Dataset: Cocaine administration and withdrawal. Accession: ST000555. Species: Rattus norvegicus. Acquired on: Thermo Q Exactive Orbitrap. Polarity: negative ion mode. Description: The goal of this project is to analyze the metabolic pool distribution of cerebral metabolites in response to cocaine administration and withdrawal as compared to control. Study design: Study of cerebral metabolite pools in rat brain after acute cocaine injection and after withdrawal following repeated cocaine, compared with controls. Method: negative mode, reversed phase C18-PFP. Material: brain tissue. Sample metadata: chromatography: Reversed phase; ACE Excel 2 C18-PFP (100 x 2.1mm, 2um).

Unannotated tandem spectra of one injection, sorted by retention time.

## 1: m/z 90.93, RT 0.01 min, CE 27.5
* 58.94=4
* 71.01=8
* 88.98=2
* 90.93=100

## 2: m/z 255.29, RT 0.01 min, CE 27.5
* 129.08=2
* 139.49=4
* 164.14=2
* 166.20=3
* 192.04=3
* 195.42=2
* 197.21=3
* 209.08=7
* 210.88=5
* 215.07=6
* 219.05=6
* 233.17=3
* 236.31=24
* 236.96=100
* 237.77=21
* 245.88=3
* 246.81=15
* 247.60=3
* 255.24=18

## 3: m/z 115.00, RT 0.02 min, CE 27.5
* 71.00=1
* 96.99=1
* 115.00=100

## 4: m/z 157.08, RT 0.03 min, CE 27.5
* 71.08=1
* 85.10=1
* 95.12=2
* 99.12=1
* 101.91=1
* 110.99=1
* 112.92=12
* 114.00=1
* 114.91=1
* 116.91=1
* 120.22=1
* 126.95=2
* 128.85=1
* 136.13=1
* 138.16=1
* 139.03=9
* 140.13=2
* 157.00=100

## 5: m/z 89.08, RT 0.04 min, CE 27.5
* 70.96=1
* 88.95=100

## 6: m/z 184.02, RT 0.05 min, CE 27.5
* 59.42=6
* 68.86=7
* 72.71=15
* 86.91=10
* 89.04=39
* 92.87=15
* 96.12=2
* 100.92=8
* 102.06=2
* 106.93=2
* 108.88=38
* 109.90=9
* 110.84=4
* 112.97=6
* 118.94=2
* 123.04=7
* 124.61=32
* 132.89=3
* 137.04=2
* 139.03=100
* 139.98=19
* 141.26=18
* 149.13=3
* 151.01=3
* 153.08=11
* 153.95=4
* 155.16=23
* 156.06=2
* 165.03=74
* 166.11=21
* 166.80=10
* 168.04=2
* 169.03=7

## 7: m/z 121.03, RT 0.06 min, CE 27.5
* 77.03=3
* 120.89=100

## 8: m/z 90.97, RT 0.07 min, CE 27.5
* 59.01=6
* 70.98=8
* 88.93=2
* 91.00=100

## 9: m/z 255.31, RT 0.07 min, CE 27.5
* 191.96=4
* 193.24=5
* 208.56=2
* 210.94=14
* 212.53=3
* 224.07=3
* 224.81=6
* 236.79=100
* 237.89=7
* 240.09=4
* 255.11=54

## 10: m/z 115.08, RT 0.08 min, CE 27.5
* 58.95=1
* 71.00=1
* 87.05=1
* 96.97=3
* 115.03=100

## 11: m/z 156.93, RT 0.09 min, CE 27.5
* 95.07=1
* 99.01=1
* 111.07=1
* 111.97=1
* 112.99=9
* 129.14=3
* 138.95=8
* 157.00=100

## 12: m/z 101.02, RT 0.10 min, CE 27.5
* 57.11=1
* 82.91=1
* 100.89=100

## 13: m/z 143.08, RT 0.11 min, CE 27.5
* 71.07=1
* 98.99=7
* 110.97=1
* 112.92=1
* 125.00=7
* 139.95=1
* 142.96=100

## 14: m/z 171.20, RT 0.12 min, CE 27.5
* 86.99=1
* 97.09=3
* 109.17=2
* 109.98=1
* 111.15=3
* 113.11=4
* 125.04=11
* 126.96=47
* 128.03=2
* 141.98=1
* 143.07=5
* 152.12=5
* 153.11=20
* 154.07=2
* 171.14=100

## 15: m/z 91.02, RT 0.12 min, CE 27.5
* 58.95=6
* 70.95=9
* 88.92=3
* 90.91=100

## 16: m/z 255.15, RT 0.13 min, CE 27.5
* 146.95=3
* 193.19=3
* 211.13=9
* 213.35=3
* 223.75=4
* 232.89=6
* 235.88=15
* 236.85=100
* 237.88=6
* 244.88=10
* 255.21=25

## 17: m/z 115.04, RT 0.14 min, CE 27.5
* 97.04=1
* 114.99=100

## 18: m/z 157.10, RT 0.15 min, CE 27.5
* 71.07=1
* 95.00=1
* 97.99=1
* 98.92=1
* 100.92=1
* 111.07=1
* 112.94=8
* 138.79=11
* 141.04=3
* 156.98=100

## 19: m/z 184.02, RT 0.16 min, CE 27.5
* 56.94=10
* 58.16=2
* 68.78=6
* 72.96=2
* 88.93=52
* 93.05=37
* 95.93=4
* 97.01=5
* 98.86=4
* 100.88=4
* 107.34=11
* 109.02=32
* 112.07=3
* 117.20=7
* 120.10=4
* 122.97=7
* 124.74=4
* 126.13=3
* 126.92=5
* 137.07=13
* 139.09=96
* 139.96=14
* 140.99=27
* 142.26=2
* 143.91=3
* 153.98=2
* 155.11=7
* 156.04=2
* 164.94=100
* 165.92=20
* 167.07=7

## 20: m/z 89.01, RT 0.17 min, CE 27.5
* 87.92=7
* 88.95=100

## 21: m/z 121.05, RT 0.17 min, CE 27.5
* 76.94=3
* 101.00=1
* 120.88=100

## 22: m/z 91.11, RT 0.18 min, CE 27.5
* 58.95=4
* 71.05=6
* 89.14=5
* 91.03=100

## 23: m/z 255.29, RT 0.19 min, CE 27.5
* 165.08=2
* 174.10=5
* 192.12=2
* 211.07=10
* 211.74=3
* 226.20=4
* 236.13=3
* 236.87=100
* 237.92=3
* 238.53=2
* 242.96=5
* 247.04=7
* 255.26=29

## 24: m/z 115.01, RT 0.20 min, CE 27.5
* 59.04=1
* 70.91=1
* 96.88=1
* 114.90=100

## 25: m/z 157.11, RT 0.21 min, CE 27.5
* 99.06=1
* 111.05=1
* 112.91=9
* 114.36=1
* 117.16=1
* 128.90=1
* 138.11=2
* 139.14=10
* 157.07=100

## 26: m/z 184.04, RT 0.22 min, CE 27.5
* 56.96=3
* 59.77=5
* 69.04=5
* 73.15=3
* 88.89=17
* 93.06=13
* 100.94=11
* 109.05=40
* 109.82=4
* 113.18=4
* 118.83=6
* 120.77=5
* 123.10=8
* 125.04=30
* 128.92=2
* 132.85=7
* 139.08=100
* 139.98=9
* 141.02=28
* 147.12=21
* 154.94=4
* 165.11=53
* 166.02=20
* 167.28=15

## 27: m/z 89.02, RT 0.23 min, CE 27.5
* 59.08=1
* 88.90=100

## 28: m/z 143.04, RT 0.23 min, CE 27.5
* 59.03=1
* 96.93=1
* 98.98=5
* 100.00=1
* 112.10=1
* 124.86=7
* 142.97=100

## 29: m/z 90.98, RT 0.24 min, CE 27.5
* 58.99=3
* 71.02=5
* 89.04=3
* 90.97=100

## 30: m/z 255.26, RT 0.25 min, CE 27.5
* 122.28=5
* 148.98=5
* 161.20=6
* 169.89=3
* 196.12=5
* 210.00=4
* 211.08=7
* 211.87=3
* 234.26=8
* 236.88=100
* 238.06=2
* 242.99=2
* 245.42=14
* 246.59=7
* 255.21=29

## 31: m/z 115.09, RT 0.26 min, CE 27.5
* 70.87=2
* 96.90=1
* 114.89=100

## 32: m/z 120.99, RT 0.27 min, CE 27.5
* 77.10=4
* 120.93=100

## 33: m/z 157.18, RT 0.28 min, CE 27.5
* 59.01=1
* 94.96=1
* 99.06=1
* 101.04=1
* 112.38=1
* 113.09=9
* 114.14=1
* 128.16=1
* 128.99=1
* 130.00=1
* 138.20=3
* 139.05=4
* 139.93=1
* 157.03=100

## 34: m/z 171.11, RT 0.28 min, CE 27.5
* 56.73=2
* 82.98=2
* 91.37=2
* 99.17=2
* 106.05=1
* 113.10=1
* 113.95=1
* 114.96=1
* 125.15=5
* 126.97=26
* 130.00=4
* 132.01=1
* 141.07=1
* 152.86=12
* 171.08=100

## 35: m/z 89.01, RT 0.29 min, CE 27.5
* 87.99=8
* 88.95=100

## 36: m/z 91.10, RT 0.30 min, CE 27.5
* 58.99=6
* 70.91=5
* 89.07=3
* 90.97=100

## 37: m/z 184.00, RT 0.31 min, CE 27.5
* 58.98=2
* 72.03=2
* 85.72=4
* 88.96=43
* 92.04=4
* 92.99=12
* 97.05=12
* 101.06=8
* 108.09=3
* 109.07=16
* 109.98=3
* 110.69=5
* 115.29=7
* 120.95=5
* 125.09=7
* 127.10=9
* 137.21=6
* 138.96=91
* 139.99=15
* 141.15=20
* 147.29=2
* 150.97=5
* 152.43=3
* 153.19=5
* 154.25=2
* 155.12=34
* 165.06=100
* 166.39=16
* 167.22=6
* 170.01=19

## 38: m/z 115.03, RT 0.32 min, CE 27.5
* 70.92=1
* 96.86=2
* 114.91=100

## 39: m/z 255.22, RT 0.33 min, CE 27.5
* 127.07=3
* 193.05=3
* 196.01=5
* 210.93=13
* 214.75=3
* 233.82=13
* 236.63=100
* 237.94=11
* 246.93=16
* 255.11=35

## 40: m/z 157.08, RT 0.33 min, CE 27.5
* 71.08=1
* 97.09=1
* 110.93=3
* 112.05=1
* 112.98=9
* 113.86=2
* 127.06=1
* 138.88=12
* 141.90=1
* 157.03=100
